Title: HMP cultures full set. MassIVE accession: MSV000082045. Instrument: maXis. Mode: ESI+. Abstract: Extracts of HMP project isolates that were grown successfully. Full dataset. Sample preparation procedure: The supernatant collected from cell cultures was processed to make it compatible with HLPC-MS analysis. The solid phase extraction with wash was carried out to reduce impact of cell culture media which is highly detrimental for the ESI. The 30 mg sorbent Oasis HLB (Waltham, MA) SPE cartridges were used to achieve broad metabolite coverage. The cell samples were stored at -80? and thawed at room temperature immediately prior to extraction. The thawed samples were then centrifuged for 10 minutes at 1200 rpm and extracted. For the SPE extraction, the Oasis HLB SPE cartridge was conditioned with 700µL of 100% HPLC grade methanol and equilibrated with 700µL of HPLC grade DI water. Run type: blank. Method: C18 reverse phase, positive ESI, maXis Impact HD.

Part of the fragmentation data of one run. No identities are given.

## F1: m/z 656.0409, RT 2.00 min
mz:656.040 ab:100
mz:288.066 ab:69
mz:86.051 ab:41
mz:157.026 ab:22
mz:132.998 ab:21
mz:171.034 ab:19
mz:243.985 ab:16
mz:244.018 ab:15
mz:524.045 ab:12
mz:227.002 ab:12
mz:212.994 ab:12
mz:116.013 ab:12
mz:147.007 ab:11
mz:240.974 ab:11
mz:390.974 ab:11
mz:185.007 ab:10
mz:199.016 ab:10
mz:175.027 ab:10

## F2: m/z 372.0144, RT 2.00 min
mz:147.991 ab:100
mz:197.039 ab:61
mz:86.051 ab:38
mz:102.003 ab:32
mz:225.021 ab:21
mz:83.999 ab:20
mz:129.989 ab:18
mz:198.043 ab:12
mz:148.993 ab:8
mz:128.999 ab:5
mz:254.035 ab:4
mz:354.003 ab:4
mz:199.040 ab:4
mz:227.009 ab:4
mz:226.017 ab:4
mz:147.027 ab:4
mz:164.047 ab:4
mz:116.012 ab:3

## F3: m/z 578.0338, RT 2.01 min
mz:229.053 ab:100
mz:349.984 ab:71
mz:376.024 ab:63
mz:575.031 ab:53
mz:119.990 ab:51
mz:147.973 ab:44
mz:578.034 ab:44
mz:288.065 ab:40
mz:331.982 ab:26
mz:185.008 ab:26
mz:428.027 ab:26
mz:245.020 ab:22
mz:576.034 ab:21
mz:331.016 ab:20
mz:120.022 ab:19
mz:86.051 ab:19
mz:130.023 ab:19
mz:175.027 ab:17

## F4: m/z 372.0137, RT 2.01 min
mz:197.039 ab:100
mz:147.992 ab:95
mz:86.051 ab:61
mz:102.003 ab:43
mz:84.000 ab:39
mz:225.023 ab:19
mz:129.987 ab:19
mz:198.042 ab:10
mz:84.036 ab:8
mz:261.022 ab:7
mz:226.024 ab:6
mz:148.993 ab:6
mz:195.056 ab:5
mz:314.016 ab:5
mz:239.989 ab:5
mz:116.013 ab:4
mz:354.006 ab:4
mz:136.013 ab:4

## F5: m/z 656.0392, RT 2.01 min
mz:656.040 ab:100
mz:288.064 ab:60
mz:86.051 ab:28
mz:157.024 ab:20
mz:132.998 ab:16
mz:243.984 ab:13
mz:390.976 ab:12
mz:171.035 ab:12
mz:185.008 ab:11
mz:244.019 ab:10
mz:175.028 ab:9
mz:524.044 ab:9
mz:275.999 ab:8
mz:116.013 ab:8
mz:129.040 ab:8
mz:513.042 ab:8
mz:199.019 ab:8
mz:411.010 ab:8

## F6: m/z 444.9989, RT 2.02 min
mz:147.007 ab:100
mz:244.021 ab:69
mz:102.003 ab:59
mz:129.986 ab:40
mz:84.000 ab:30
mz:257.995 ab:21
mz:86.050 ab:14
mz:298.992 ab:13
mz:142.019 ab:11
mz:240.975 ab:10
mz:116.014 ab:8
mz:288.065 ab:7
mz:129.039 ab:7
mz:173.047 ab:7
mz:101.020 ab:6
mz:245.020 ab:5
mz:170.002 ab:5
mz:148.014 ab:5

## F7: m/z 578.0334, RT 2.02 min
mz:229.052 ab:100
mz:349.984 ab:94
mz:376.025 ab:83
mz:119.989 ab:75
mz:578.033 ab:61
mz:575.032 ab:43
mz:147.973 ab:42
mz:331.981 ab:37
mz:185.009 ab:19
mz:514.063 ab:18
mz:245.019 ab:18
mz:576.031 ab:18
mz:428.027 ab:16
mz:331.016 ab:15
mz:217.036 ab:15
mz:377.029 ab:14
mz:288.064 ab:14
mz:350.987 ab:14

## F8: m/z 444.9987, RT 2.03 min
mz:147.007 ab:100
mz:244.020 ab:83
mz:129.987 ab:51
mz:102.003 ab:44
mz:83.999 ab:40
mz:86.051 ab:20
mz:257.992 ab:19
mz:240.975 ab:16
mz:298.992 ab:12
mz:142.019 ab:10
mz:173.048 ab:10
mz:288.063 ab:8
mz:342.036 ab:7
mz:215.043 ab:7
mz:101.021 ab:7
mz:148.005 ab:6
mz:181.012 ab:6
mz:316.046 ab:5

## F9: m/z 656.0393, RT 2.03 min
mz:656.039 ab:100
mz:288.064 ab:46
mz:157.024 ab:30
mz:86.050 ab:25
mz:132.997 ab:24
mz:243.984 ab:17
mz:390.975 ab:16
mz:524.042 ab:14
mz:185.006 ab:14
mz:226.999 ab:14
mz:129.039 ab:12
mz:171.033 ab:11
mz:513.045 ab:11
mz:489.999 ab:11
mz:147.007 ab:11
mz:116.014 ab:10
mz:275.997 ab:10
mz:244.020 ab:9

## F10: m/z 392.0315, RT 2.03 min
mz:84.036 ab:100
mz:86.050 ab:84
mz:129.041 ab:77
mz:244.023 ab:70
mz:217.022 ab:64
mz:120.021 ab:48
mz:173.013 ab:40
mz:245.012 ab:33
mz:102.002 ab:30
mz:380.358 ab:29
mz:147.990 ab:27
mz:191.029 ab:23
mz:84.002 ab:22
mz:129.988 ab:21
mz:199.017 ab:17
mz:169.019 ab:17
mz:243.024 ab:16
mz:141.034 ab:15

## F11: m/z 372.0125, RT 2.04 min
mz:147.990 ab:100
mz:197.039 ab:71
mz:102.003 ab:35
mz:86.050 ab:29
mz:129.989 ab:20
mz:225.024 ab:18
mz:83.998 ab:15
mz:148.994 ab:8
mz:198.044 ab:7
mz:195.059 ab:5
mz:261.027 ab:5
mz:354.009 ab:4
mz:198.024 ab:4
mz:226.016 ab:4
mz:136.011 ab:3
mz:140.999 ab:3
mz:147.006 ab:3
mz:84.037 ab:3

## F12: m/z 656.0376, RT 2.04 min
mz:656.038 ab:100
mz:185.008 ab:27
mz:157.023 ab:27
mz:86.050 ab:26
mz:132.995 ab:19
mz:288.064 ab:19
mz:524.039 ab:18
mz:227.000 ab:16
mz:513.042 ab:13
mz:243.982 ab:12
mz:84.000 ab:11
mz:129.038 ab:11
mz:129.987 ab:11
mz:390.973 ab:11
mz:472.025 ab:11
mz:116.013 ab:10
mz:171.035 ab:10
mz:129.004 ab:9

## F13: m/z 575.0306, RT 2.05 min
mz:229.052 ab:100
mz:349.985 ab:94
mz:376.025 ab:66
mz:119.989 ab:63
mz:575.031 ab:46
mz:213.027 ab:36
mz:147.973 ab:32
mz:331.982 ab:29
mz:185.007 ab:27
mz:428.027 ab:20
mz:331.014 ab:16
mz:514.060 ab:16
mz:312.054 ab:15
mz:130.023 ab:14
mz:245.018 ab:14
mz:120.022 ab:14
mz:175.028 ab:13
mz:216.025 ab:12

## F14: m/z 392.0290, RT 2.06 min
mz:84.035 ab:100
mz:86.050 ab:74
mz:129.039 ab:43
mz:217.022 ab:39
mz:244.018 ab:38
mz:173.012 ab:35
mz:83.999 ab:34
mz:199.016 ab:31
mz:120.020 ab:29
mz:102.002 ab:27
mz:245.002 ab:26
mz:147.006 ab:24
mz:215.040 ab:24
mz:116.013 ab:21
mz:110.016 ab:19
mz:380.347 ab:15
mz:197.038 ab:14
mz:87.992 ab:14

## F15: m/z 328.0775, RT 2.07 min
mz:116.013 ab:100
mz:185.079 ab:78
mz:86.050 ab:60
mz:213.063 ab:39
mz:183.065 ab:28
mz:211.049 ab:25
mz:229.051 ab:12
mz:186.083 ab:7
mz:117.015 ab:5
mz:184.067 ab:5
mz:214.067 ab:4
mz:326.060 ab:4
mz:103.998 ab:3
mz:212.051 ab:3
mz:244.057 ab:2
mz:84.034 ab:2

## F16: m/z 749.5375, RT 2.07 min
mz:215.041 ab:100
mz:522.534 ab:43
mz:455.012 ab:34
mz:523.036 ab:22
mz:216.045 ab:13
mz:129.039 ab:9
mz:456.015 ab:8
mz:86.050 ab:8
mz:331.998 ab:8
mz:713.069 ab:7
mz:240.026 ab:7
mz:523.536 ab:6
mz:337.985 ab:5
mz:84.035 ab:5
mz:239.041 ab:4
mz:373.004 ab:4
mz:242.040 ab:3
mz:614.040 ab:3

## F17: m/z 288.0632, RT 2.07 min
mz:86.051 ab:100
mz:171.032 ab:20
mz:175.028 ab:14
mz:83.999 ab:10
mz:129.038 ab:10
mz:120.022 ab:9
mz:143.050 ab:8
mz:130.023 ab:7
mz:119.989 ab:7
mz:288.061 ab:7
mz:116.013 ab:6
mz:105.996 ab:5
mz:118.027 ab:5
mz:229.050 ab:5
mz:157.020 ab:5
mz:195.025 ab:4
mz:185.009 ab:4
mz:111.000 ab:4

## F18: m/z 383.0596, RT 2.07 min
mz:229.051 ab:100
mz:383.058 ab:81
mz:286.048 ab:80
mz:155.009 ab:26
mz:127.024 ab:20
mz:197.038 ab:11
mz:183.064 ab:11
mz:230.053 ab:9
mz:287.050 ab:9
mz:169.055 ab:7
mz:337.074 ab:7
mz:86.050 ab:6
mz:211.048 ab:5
mz:365.057 ab:4
mz:189.038 ab:3
mz:270.022 ab:3
mz:129.036 ab:3
mz:310.073 ab:3

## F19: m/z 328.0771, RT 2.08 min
mz:116.012 ab:100
mz:185.079 ab:70
mz:86.050 ab:48
mz:213.062 ab:31
mz:183.064 ab:29
mz:211.047 ab:24
mz:229.051 ab:11
mz:117.016 ab:7
mz:186.081 ab:6
mz:214.065 ab:6
mz:184.067 ab:4
mz:326.060 ab:4
mz:244.057 ab:4
mz:84.032 ab:3
mz:87.052 ab:2
mz:185.009 ab:2
mz:132.995 ab:2

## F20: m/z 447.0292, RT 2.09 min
mz:447.029 ab:100
mz:316.046 ab:71
mz:342.033 ab:48
mz:86.050 ab:36
mz:228.998 ab:34
mz:104.000 ab:31
mz:183.065 ab:31
mz:201.014 ab:22
mz:211.049 ab:19
mz:147.006 ab:18
mz:219.033 ab:17
mz:102.002 ab:8
mz:317.048 ab:8
mz:343.034 ab:8
mz:181.012 ab:6
mz:83.999 ab:6
mz:129.988 ab:6
mz:244.018 ab:5

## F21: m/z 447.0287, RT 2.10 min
mz:447.029 ab:100
mz:316.045 ab:71
mz:342.032 ab:47
mz:86.050 ab:45
mz:103.999 ab:34
mz:228.997 ab:30
mz:183.064 ab:28
mz:211.048 ab:23
mz:201.014 ab:17
mz:147.006 ab:14
mz:219.033 ab:13
mz:102.002 ab:7
mz:244.017 ab:7
mz:343.035 ab:7
mz:317.046 ab:6
mz:129.987 ab:6
mz:181.013 ab:6
mz:83.997 ab:5

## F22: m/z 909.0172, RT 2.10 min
mz:215.041 ab:100
mz:455.012 ab:87
mz:456.014 ab:18
mz:216.043 ab:10
mz:169.055 ab:4
mz:212.990 ab:3
mz:240.972 ab:3
mz:337.984 ab:3
mz:194.986 ab:2
mz:167.003 ab:2
mz:457.016 ab:2

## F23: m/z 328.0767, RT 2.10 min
mz:116.012 ab:100
mz:185.079 ab:78
mz:86.050 ab:63
mz:213.062 ab:43
mz:183.064 ab:36
mz:211.047 ab:29
mz:186.081 ab:13
mz:229.049 ab:12
mz:214.067 ab:7
mz:104.000 ab:7
mz:326.066 ab:7
mz:117.017 ab:6
mz:244.054 ab:5
mz:129.036 ab:5
mz:184.064 ab:5
mz:212.055 ab:4
mz:87.054 ab:4
mz:185.005 ab:4

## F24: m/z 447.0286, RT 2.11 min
mz:447.028 ab:100
mz:316.046 ab:77
mz:342.032 ab:49
mz:228.996 ab:39
mz:86.050 ab:37
mz:201.014 ab:24
mz:104.000 ab:22
mz:183.064 ab:20
mz:211.047 ab:17
mz:219.034 ab:14
mz:317.049 ab:10
mz:244.018 ab:7
mz:343.034 ab:7
mz:181.014 ab:6
mz:147.006 ab:5
mz:246.999 ab:5
mz:366.039 ab:5
mz:102.002 ab:4

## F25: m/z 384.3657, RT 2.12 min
mz:110.016 ab:100
mz:363.014 ab:79
mz:315.010 ab:46
mz:101.019 ab:41
mz:266.004 ab:39
mz:217.018 ab:31
mz:155.017 ab:28
mz:86.051 ab:24
mz:84.000 ab:23
mz:207.028 ab:21
mz:248.986 ab:20
mz:259.018 ab:19
mz:378.367 ab:19
mz:296.027 ab:18
mz:183.065 ab:17
mz:237.021 ab:15
mz:235.011 ab:15
mz:286.046 ab:12

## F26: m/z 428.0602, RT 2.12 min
mz:244.019 ab:100
mz:86.050 ab:73
mz:197.038 ab:65
mz:203.009 ab:29
mz:211.047 ab:21
mz:296.065 ab:15
mz:169.054 ab:15
mz:183.063 ab:14
mz:83.998 ab:14
mz:157.060 ab:14
mz:155.045 ab:13
mz:141.071 ab:13
mz:147.006 ab:13
mz:428.062 ab:13
mz:315.029 ab:12
mz:102.001 ab:10
mz:243.023 ab:10
mz:245.016 ab:10

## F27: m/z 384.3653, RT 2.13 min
mz:110.015 ab:100
mz:363.017 ab:58
mz:266.005 ab:38
mz:217.018 ab:34
mz:315.011 ab:33
mz:155.017 ab:27
mz:83.998 ab:25
mz:86.050 ab:24
mz:101.018 ab:23
mz:259.018 ab:18
mz:235.011 ab:18
mz:296.027 ab:17
mz:183.064 ab:13
mz:207.029 ab:12
mz:248.986 ab:9
mz:199.015 ab:9
mz:237.017 ab:9
mz:314.032 ab:7

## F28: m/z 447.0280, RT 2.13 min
mz:366.039 ab:100
mz:447.027 ab:73
mz:230.033 ab:66
mz:378.036 ab:58
mz:316.046 ab:56
mz:396.036 ab:53
mz:86.050 ab:48
mz:342.032 ab:32
mz:432.042 ab:31
mz:253.004 ab:26
mz:228.997 ab:22
mz:104.000 ab:22
mz:244.018 ab:19
mz:183.064 ab:19
mz:211.046 ab:18
mz:414.037 ab:17
mz:288.062 ab:15
mz:201.013 ab:13

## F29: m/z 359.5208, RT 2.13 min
mz:272.012 ab:100
mz:315.036 ab:62
mz:312.021 ab:56
mz:105.996 ab:45
mz:86.049 ab:44
mz:188.008 ab:31
mz:183.063 ab:29
mz:83.998 ab:28
mz:227.011 ab:24
mz:156.002 ab:24
mz:84.035 ab:24
mz:103.999 ab:22
mz:200.059 ab:22
mz:129.043 ab:19
mz:102.002 ab:18
mz:201.998 ab:18
mz:112.029 ab:16
mz:157.031 ab:14

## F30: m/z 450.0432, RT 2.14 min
mz:366.039 ab:100
mz:396.035 ab:63
mz:230.033 ab:54
mz:378.033 ab:50
mz:432.040 ab:34
mz:253.004 ab:21
mz:86.050 ab:18
mz:215.041 ab:18
mz:414.039 ab:15
mz:367.041 ab:14
mz:261.005 ab:12
mz:288.063 ab:11
mz:164.030 ab:11
mz:450.043 ab:8
mz:397.037 ab:8
mz:212.031 ab:8
mz:283.002 ab:8
mz:207.019 ab:7

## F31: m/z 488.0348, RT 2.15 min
mz:488.035 ab:100
mz:245.017 ab:51
mz:244.019 ab:48
mz:120.021 ab:37
mz:341.031 ab:35
mz:147.005 ab:29
mz:86.050 ab:28
mz:316.045 ab:24
mz:342.031 ab:24
mz:217.031 ab:23
mz:357.052 ab:20
mz:216.025 ab:19
mz:183.062 ab:19
mz:104.000 ab:17
mz:406.052 ab:14
mz:211.047 ab:13
mz:129.988 ab:11
mz:229.049 ab:10

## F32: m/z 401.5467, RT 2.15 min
mz:244.017 ab:100
mz:84.035 ab:35
mz:147.006 ab:28
mz:136.009 ab:23
mz:299.072 ab:21
mz:129.039 ab:21
mz:226.999 ab:16
mz:129.986 ab:13
mz:181.049 ab:10
mz:396.082 ab:10
mz:245.019 ab:9
mz:183.063 ab:8
mz:233.022 ab:8
mz:261.005 ab:8
mz:155.043 ab:8
mz:281.068 ab:7
mz:200.048 ab:5
mz:115.028 ab:5

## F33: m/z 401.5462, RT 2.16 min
mz:244.018 ab:100
mz:84.035 ab:36
mz:147.005 ab:30
mz:136.009 ab:26
mz:299.072 ab:23
mz:129.038 ab:18
mz:129.986 ab:15
mz:226.997 ab:13
mz:396.082 ab:12
mz:245.020 ab:11
mz:181.049 ab:9
mz:281.071 ab:8
mz:233.023 ab:6
mz:261.006 ab:6
mz:86.050 ab:6
mz:183.064 ab:6
mz:155.042 ab:5
mz:83.999 ab:5

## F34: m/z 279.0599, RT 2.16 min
mz:116.012 ab:100
mz:129.039 ab:75
mz:84.035 ab:36
mz:86.050 ab:29
mz:230.044 ab:26
mz:117.015 ab:10
mz:256.050 ab:9
mz:83.999 ab:7
mz:120.021 ab:7
mz:212.043 ab:7
mz:130.040 ab:6
mz:208.064 ab:6
mz:210.059 ab:5
mz:197.073 ab:4
mz:270.060 ab:4
mz:185.077 ab:4
mz:231.049 ab:4
mz:110.015 ab:3

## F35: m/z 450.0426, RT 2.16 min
mz:366.038 ab:100
mz:378.032 ab:56
mz:396.036 ab:54
mz:230.033 ab:42
mz:432.039 ab:31
mz:215.040 ab:28
mz:253.003 ab:23
mz:86.050 ab:20
mz:367.041 ab:18
mz:288.061 ab:14
mz:414.038 ab:13
mz:164.028 ab:11
mz:397.038 ab:10
mz:379.029 ab:9
mz:282.999 ab:9
mz:450.044 ab:9
mz:212.030 ab:9
mz:194.028 ab:9

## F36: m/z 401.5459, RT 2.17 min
mz:244.017 ab:100
mz:84.035 ab:47
mz:147.005 ab:29
mz:299.070 ab:25
mz:129.039 ab:24
mz:136.009 ab:23
mz:197.037 ab:15
mz:227.000 ab:14
mz:261.005 ab:13
mz:129.985 ab:12
mz:396.083 ab:11
mz:86.049 ab:10
mz:245.020 ab:10
mz:181.047 ab:9
mz:155.044 ab:8
mz:281.069 ab:8
mz:233.021 ab:7
mz:83.998 ab:6

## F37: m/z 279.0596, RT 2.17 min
mz:116.012 ab:100
mz:129.039 ab:71
mz:84.035 ab:35
mz:230.043 ab:25
mz:86.049 ab:21
mz:256.049 ab:12
mz:208.061 ab:7
mz:185.079 ab:7
mz:231.046 ab:6
mz:117.014 ab:6
mz:83.999 ab:6
mz:212.042 ab:6
mz:183.064 ab:5
mz:210.063 ab:4
mz:120.020 ab:4
mz:130.039 ab:4
mz:270.058 ab:4
mz:228.064 ab:3

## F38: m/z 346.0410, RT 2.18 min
mz:187.020 ab:100
mz:86.049 ab:74
mz:229.012 ab:36
mz:215.002 ab:33
mz:233.006 ab:32
mz:201.030 ab:17
mz:142.017 ab:16
mz:188.020 ab:9
mz:132.037 ab:9
mz:127.024 ab:8
mz:346.043 ab:8
mz:151.998 ab:7
mz:118.026 ab:5
mz:214.019 ab:5
mz:87.991 ab:5
mz:175.025 ab:5
mz:87.052 ab:4
mz:169.015 ab:4

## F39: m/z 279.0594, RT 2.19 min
mz:116.012 ab:100
mz:129.038 ab:55
mz:84.034 ab:37
mz:86.050 ab:31
mz:230.045 ab:18
mz:120.020 ab:7
mz:83.997 ab:7
mz:110.016 ab:6
mz:117.015 ab:5
mz:212.040 ab:5
mz:199.062 ab:3
mz:256.047 ab:3
mz:231.044 ab:3
mz:181.045 ab:3
mz:147.041 ab:3
mz:208.064 ab:3
mz:139.057 ab:3
mz:270.058 ab:3

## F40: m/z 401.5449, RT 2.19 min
mz:244.017 ab:100
mz:129.038 ab:46
mz:84.034 ab:45
mz:136.009 ab:36
mz:147.005 ab:36
mz:299.072 ab:24
mz:86.049 ab:23
mz:129.985 ab:18
mz:197.037 ab:17
mz:217.016 ab:15
mz:226.997 ab:15
mz:181.048 ab:13
mz:83.998 ab:12
mz:245.017 ab:10
mz:198.036 ab:10
mz:396.084 ab:9
mz:261.000 ab:9
mz:155.044 ab:8

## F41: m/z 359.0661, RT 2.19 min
mz:86.049 ab:100
mz:242.038 ab:47
mz:246.031 ab:23
mz:228.029 ab:19
mz:132.038 ab:17
mz:83.998 ab:14
mz:183.028 ab:13
mz:131.053 ab:13
mz:359.067 ab:10
mz:225.020 ab:10
mz:229.011 ab:9
mz:129.038 ab:6
mz:214.056 ab:6
mz:226.961 ab:6
mz:180.975 ab:6
mz:118.026 ab:6
mz:116.011 ab:5
mz:294.010 ab:4

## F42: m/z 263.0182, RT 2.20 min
mz:120.020 ab:100
mz:116.011 ab:74
mz:263.019 ab:28
mz:121.023 ab:9
mz:135.023 ab:4
mz:103.000 ab:3
mz:86.049 ab:3
mz:117.015 ab:3

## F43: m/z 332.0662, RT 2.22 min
mz:86.049 ab:100
mz:219.032 ab:95
mz:215.039 ab:77
mz:187.055 ab:57
mz:142.053 ab:11
mz:220.034 ab:11
mz:118.026 ab:11
mz:173.046 ab:9
mz:216.042 ab:8
mz:314.063 ab:7
mz:201.029 ab:7
mz:332.068 ab:7
mz:188.059 ab:7
mz:197.036 ab:6
mz:87.052 ab:5
mz:220.999 ab:4
mz:155.043 ab:3
mz:169.053 ab:3

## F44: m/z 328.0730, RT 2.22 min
mz:229.048 ab:100
mz:328.074 ab:27
mz:215.039 ab:25
mz:86.049 ab:19
mz:197.035 ab:13
mz:230.051 ab:11
mz:169.052 ab:9
mz:219.032 ab:4
mz:185.076 ab:3
mz:211.047 ab:3
mz:216.040 ab:3
mz:187.054 ab:2
mz:183.062 ab:2

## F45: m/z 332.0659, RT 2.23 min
mz:219.032 ab:100
mz:215.038 ab:87
mz:86.049 ab:74
mz:187.055 ab:67
mz:185.077 ab:11
mz:216.041 ab:10
mz:220.034 ab:10
mz:332.066 ab:9
mz:118.026 ab:8
mz:314.064 ab:7
mz:142.053 ab:7
mz:201.028 ab:6
mz:188.058 ab:6
mz:173.046 ab:6
mz:197.035 ab:6
mz:213.059 ab:4
mz:231.057 ab:4
mz:87.052 ab:4

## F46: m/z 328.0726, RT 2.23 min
mz:229.048 ab:100
mz:328.073 ab:23
mz:197.035 ab:12
mz:230.050 ab:11
mz:169.052 ab:8
mz:86.049 ab:6
mz:185.077 ab:4
mz:215.039 ab:3
mz:213.061 ab:2

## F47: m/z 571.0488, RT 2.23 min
mz:230.006 ab:100
mz:215.038 ab:26
mz:243.020 ab:10
mz:231.008 ab:10
mz:329.030 ab:7
mz:86.049 ab:7
mz:212.988 ab:6
mz:571.052 ab:6
mz:342.047 ab:5
mz:197.035 ab:5
mz:314.027 ab:4
mz:245.015 ab:4
mz:331.009 ab:4
mz:120.020 ab:4
mz:428.022 ab:4
mz:217.021 ab:3
mz:110.013 ab:3
mz:155.018 ab:3

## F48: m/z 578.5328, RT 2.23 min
mz:217.017 ab:100
mz:578.534 ab:85
mz:314.027 ab:63
mz:576.030 ab:40
mz:110.014 ab:28
mz:155.017 ab:25
mz:226.014 ab:24
mz:120.020 ab:23
mz:266.001 ab:21
mz:428.019 ab:19
mz:139.018 ab:19
mz:208.994 ab:18
mz:235.009 ab:18
mz:575.021 ab:18
mz:576.540 ab:15
mz:331.011 ab:13
mz:83.998 ab:12
mz:245.014 ab:12

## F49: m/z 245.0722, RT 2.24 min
mz:86.049 ab:100
mz:129.038 ab:21
mz:132.036 ab:15
mz:84.033 ab:14
mz:120.019 ab:11
mz:87.051 ab:10
mz:129.985 ab:10
mz:245.073 ab:10
mz:217.029 ab:8
mz:84.002 ab:7
mz:227.988 ab:7
mz:154.010 ab:7
mz:181.995 ab:6
mz:183.056 ab:4
mz:201.039 ab:4
mz:223.018 ab:4
mz:106.994 ab:4
mz:226.019 ab:4

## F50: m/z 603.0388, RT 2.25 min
mz:603.038 ab:100
mz:244.016 ab:62
mz:147.005 ab:12
mz:407.006 ab:11
mz:197.035 ab:10
mz:136.008 ab:9
mz:169.052 ab:8
mz:245.019 ab:7
mz:233.019 ab:6
mz:504.018 ab:5
mz:360.028 ab:5
mz:129.985 ab:5
mz:331.991 ab:5
mz:226.997 ab:4
mz:261.002 ab:3
mz:86.048 ab:2
mz:129.037 ab:2
mz:165.981 ab:2

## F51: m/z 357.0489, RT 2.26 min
mz:86.049 ab:100
mz:129.036 ab:50
mz:226.013 ab:48
mz:147.987 ab:46
mz:83.997 ab:35
mz:84.035 ab:32
mz:201.028 ab:27
mz:229.009 ab:22
mz:102.001 ab:21
mz:243.022 ab:20
mz:115.027 ab:19
mz:132.034 ab:18
mz:339.047 ab:17
mz:325.076 ab:13
mz:261.023 ab:12
mz:247.014 ab:10
mz:129.987 ab:9
mz:227.040 ab:9

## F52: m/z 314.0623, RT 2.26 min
mz:201.029 ab:100
mz:197.034 ab:24
mz:314.062 ab:21
mz:155.042 ab:20
mz:112.053 ab:17
mz:86.048 ab:13
mz:202.029 ab:12
mz:169.052 ab:12
mz:139.054 ab:9
mz:98.043 ab:8
mz:120.018 ab:8
mz:141.068 ab:7
mz:195.019 ab:7
mz:129.037 ab:5
mz:84.034 ab:5
mz:154.085 ab:5
mz:167.038 ab:4
mz:198.028 ab:4

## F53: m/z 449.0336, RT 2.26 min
mz:279.004 ab:100
mz:187.019 ab:31
mz:86.049 ab:20
mz:280.009 ab:12
mz:143.048 ab:8
mz:129.036 ab:8
mz:84.034 ab:7
mz:234.996 ab:7
mz:120.019 ab:6
mz:201.029 ab:5
mz:229.011 ab:5
mz:215.039 ab:5
mz:173.043 ab:5
mz:110.016 ab:4
mz:136.008 ab:4
mz:171.028 ab:4
mz:244.016 ab:4
mz:83.996 ab:3

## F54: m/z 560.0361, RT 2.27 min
mz:217.016 ab:100
mz:230.989 ab:26
mz:203.006 ab:13
mz:344.023 ab:11
mz:218.019 ab:11
mz:330.050 ab:9
mz:86.049 ab:6
mz:560.036 ab:4
mz:140.001 ab:3
mz:231.992 ab:2

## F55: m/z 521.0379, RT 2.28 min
mz:217.016 ab:100
mz:110.014 ab:74
mz:244.999 ab:54
mz:129.037 ab:50
mz:86.048 ab:42
mz:229.011 ab:37
mz:201.027 ab:30
mz:314.024 ab:24
mz:84.034 ab:21
mz:227.006 ab:20
mz:83.998 ab:16
mz:435.985 ab:14
mz:132.993 ab:14
mz:230.987 ab:12
mz:218.018 ab:12
mz:243.977 ab:12
mz:102.000 ab:11
mz:521.031 ab:10

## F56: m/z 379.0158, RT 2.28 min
mz:157.020 ab:100
mz:86.049 ab:81
mz:185.003 ab:60
mz:120.005 ab:49
mz:136.008 ab:41
mz:235.033 ab:36
mz:226.996 ab:35
mz:259.044 ab:33
mz:102.000 ab:25
mz:199.011 ab:22
mz:114.033 ab:21
mz:324.006 ab:18
mz:327.008 ab:17
mz:129.037 ab:17
mz:216.980 ab:17
mz:263.015 ab:16
mz:87.007 ab:16
mz:217.049 ab:15

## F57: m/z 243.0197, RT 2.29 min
mz:132.035 ab:100
mz:197.034 ab:91
mz:86.049 ab:61
mz:83.997 ab:51
mz:243.020 ab:47
mz:198.037 ab:9
mz:133.038 ab:4
mz:225.016 ab:4
mz:128.999 ab:3
mz:140.996 ab:3
mz:87.051 ab:2
mz:85.001 ab:2

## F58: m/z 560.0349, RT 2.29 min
mz:217.016 ab:100
mz:230.989 ab:28
mz:203.007 ab:23
mz:86.048 ab:13
mz:330.049 ab:10
mz:344.021 ab:9
mz:218.017 ab:8
mz:140.001 ab:6
mz:243.019 ab:4
mz:560.035 ab:4
mz:231.991 ab:4
mz:83.997 ab:2
mz:167.984 ab:2
mz:185.002 ab:2
mz:197.035 ab:2

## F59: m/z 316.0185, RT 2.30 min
mz:272.008 ab:100
mz:229.046 ab:41
mz:200.055 ab:23
mz:188.004 ab:21
mz:103.997 ab:17
mz:183.036 ab:17
mz:212.985 ab:16
mz:112.028 ab:15
mz:273.009 ab:12
mz:227.006 ab:12
mz:86.049 ab:10
mz:254.987 ab:8
mz:129.037 ab:7
mz:230.049 ab:7
mz:194.984 ab:6
mz:141.031 ab:5
mz:201.997 ab:5
mz:292.028 ab:5

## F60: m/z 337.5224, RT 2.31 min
mz:244.014 ab:100
mz:143.047 ab:73
mz:147.004 ab:20
mz:233.018 ab:18
mz:171.030 ab:17
mz:261.000 ab:15
mz:129.984 ab:14
mz:226.995 ab:13
mz:245.017 ab:11
mz:136.007 ab:10
mz:83.997 ab:6
mz:268.040 ab:5
mz:144.049 ab:5
mz:110.013 ab:4
mz:115.026 ab:3
mz:244.048 ab:3
mz:120.018 ab:2
mz:226.017 ab:2

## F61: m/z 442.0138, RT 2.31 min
mz:203.006 ab:100
mz:86.048 ab:92
mz:83.997 ab:81
mz:110.013 ab:63
mz:116.011 ab:61
mz:216.979 ab:57
mz:102.001 ab:45
mz:244.962 ab:44
mz:230.988 ab:34
mz:129.037 ab:33
mz:140.000 ab:31
mz:213.022 ab:30
mz:120.003 ab:26
mz:235.007 ab:23
mz:101.016 ab:23
mz:198.974 ab:22
mz:185.001 ab:20
mz:170.994 ab:18

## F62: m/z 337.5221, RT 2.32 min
mz:244.014 ab:100
mz:143.046 ab:68
mz:147.003 ab:21
mz:171.029 ab:18
mz:233.017 ab:15
mz:261.000 ab:14
mz:129.984 ab:13
mz:226.995 ab:12
mz:245.016 ab:10
mz:136.007 ab:10
mz:83.997 ab:6
mz:268.040 ab:5
mz:144.051 ab:5
mz:244.049 ab:3
mz:120.019 ab:3
mz:110.013 ab:2
mz:234.021 ab:2
mz:226.016 ab:2

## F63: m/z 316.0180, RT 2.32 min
mz:272.006 ab:100
mz:129.037 ab:35
mz:86.048 ab:33
mz:229.045 ab:30
mz:83.996 ab:25
mz:188.002 ab:24
mz:200.055 ab:20
mz:129.982 ab:17
mz:112.027 ab:16
mz:103.997 ab:16
mz:212.985 ab:14
mz:183.035 ab:13
mz:273.010 ab:13
mz:240.022 ab:12
mz:84.034 ab:11
mz:120.019 ab:10
mz:147.003 ab:10
mz:140.012 ab:9

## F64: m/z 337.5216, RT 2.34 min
mz:143.046 ab:100
mz:244.013 ab:98
mz:171.029 ab:24
mz:233.018 ab:19
mz:147.003 ab:18
mz:129.985 ab:16
mz:226.995 ab:12
mz:260.997 ab:12
mz:136.006 ab:10
mz:120.019 ab:9
mz:86.049 ab:8
mz:245.015 ab:8
mz:129.036 ab:7
mz:144.050 ab:6
mz:110.012 ab:5
mz:83.997 ab:5
mz:268.039 ab:4
mz:84.035 ab:4

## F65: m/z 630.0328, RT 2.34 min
mz:630.032 ab:100
mz:244.013 ab:59
mz:129.036 ab:19
mz:147.003 ab:17
mz:529.052 ab:7
mz:245.016 ab:7
mz:240.020 ab:7
mz:120.019 ab:7
mz:86.049 ab:6
mz:329.028 ab:6
mz:215.036 ab:6
mz:129.982 ab:6
mz:385.065 ab:6
mz:226.996 ab:6
mz:391.016 ab:6
mz:627.082 ab:5
mz:217.017 ab:5
mz:369.023 ab:5

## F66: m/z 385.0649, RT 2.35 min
mz:215.036 ab:100
mz:272.032 ab:36
mz:385.065 ab:13
mz:155.005 ab:11
mz:216.038 ab:9
mz:127.021 ab:9
mz:268.040 ab:5
mz:86.048 ab:4
mz:273.034 ab:4
mz:171.029 ab:3
mz:339.080 ab:3
mz:169.050 ab:3

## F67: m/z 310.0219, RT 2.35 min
mz:244.049 ab:100
mz:103.997 ab:95
mz:120.018 ab:18
mz:217.028 ab:17
mz:84.033 ab:16
mz:147.038 ab:15
mz:129.036 ab:12
mz:286.032 ab:12
mz:245.032 ab:11
mz:130.020 ab:9
mz:226.046 ab:8
mz:105.000 ab:6
mz:105.993 ab:5
mz:199.018 ab:4
mz:218.032 ab:3
mz:86.048 ab:3
mz:181.007 ab:2
mz:101.053 ab:2

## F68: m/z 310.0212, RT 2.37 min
mz:244.048 ab:100
mz:103.997 ab:81
mz:217.030 ab:15
mz:84.033 ab:13
mz:245.037 ab:12
mz:245.013 ab:10
mz:286.030 ab:10
mz:147.038 ab:10
mz:120.018 ab:8
mz:310.022 ab:8
mz:226.047 ab:8
mz:129.037 ab:7
mz:86.048 ab:7
mz:130.020 ab:6
mz:83.998 ab:5
mz:105.000 ab:5
mz:129.984 ab:4
mz:105.990 ab:4

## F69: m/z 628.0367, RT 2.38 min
mz:415.024 ab:100
mz:416.027 ab:20
mz:155.004 ab:14
mz:283.990 ab:13
mz:186.033 ab:9
mz:628.036 ab:8
mz:127.021 ab:8
mz:243.018 ab:5
mz:141.031 ab:4
mz:214.015 ab:4
mz:197.033 ab:4
mz:186.980 ab:3
mz:256.007 ab:3
mz:158.997 ab:3
mz:169.014 ab:3
mz:417.030 ab:3
mz:132.035 ab:2
mz:497.002 ab:2

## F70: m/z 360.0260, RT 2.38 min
mz:229.045 ab:100
mz:360.025 ab:39
mz:103.997 ab:21
mz:200.043 ab:15
mz:228.990 ab:12
mz:201.009 ab:11
mz:230.046 ab:9
mz:86.048 ab:8
mz:217.026 ab:6
mz:116.010 ab:5
mz:181.007 ab:5
mz:228.024 ab:5
mz:120.018 ab:3
mz:245.011 ab:3
mz:201.049 ab:2
mz:132.034 ab:2
mz:229.995 ab:2
mz:183.023 ab:2

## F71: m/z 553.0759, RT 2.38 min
mz:244.013 ab:100
mz:553.075 ab:75
mz:244.996 ab:74
mz:136.007 ab:14
mz:147.001 ab:13
mz:211.042 ab:10
mz:120.019 ab:8
mz:183.059 ab:8
mz:310.066 ab:8
mz:343.036 ab:8
mz:129.983 ab:7
mz:245.998 ab:7
mz:283.010 ab:7
mz:86.048 ab:6
mz:226.993 ab:5
mz:310.994 ab:4
mz:98.006 ab:4
mz:440.046 ab:3

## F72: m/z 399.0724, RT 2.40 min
mz:229.044 ab:100
mz:143.045 ab:13
mz:230.047 ab:11
mz:215.034 ab:10
mz:86.048 ab:10
mz:171.029 ab:10
mz:265.986 ab:7
mz:351.037 ab:6
mz:183.060 ab:5
mz:116.010 ab:4
mz:284.061 ab:4
mz:201.026 ab:3

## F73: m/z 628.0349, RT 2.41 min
mz:415.023 ab:100
mz:416.025 ab:20
mz:283.989 ab:13
mz:155.004 ab:12
mz:186.032 ab:9
mz:628.034 ab:9
mz:127.021 ab:7
mz:243.017 ab:5
mz:141.031 ab:3
mz:214.015 ab:3
mz:197.033 ab:3
mz:186.979 ab:3
mz:417.027 ab:3
mz:169.012 ab:3
mz:256.006 ab:2
mz:497.001 ab:2
mz:158.997 ab:2
mz:397.022 ab:2

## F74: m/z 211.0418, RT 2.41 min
mz:211.041 ab:100
mz:153.996 ab:15
mz:86.048 ab:13
mz:183.058 ab:10
mz:138.056 ab:4
mz:127.020 ab:3
mz:98.007 ab:3
mz:114.032 ab:2
mz:184.063 ab:2
mz:99.009 ab:1
mz:126.013 ab:1
mz:155.010 ab:1
mz:97.992 ab:1
mz:155.077 ab:1
mz:186.000 ab:1
mz:128.021 ab:1
mz:123.029 ab:1
mz:157.189 ab:1
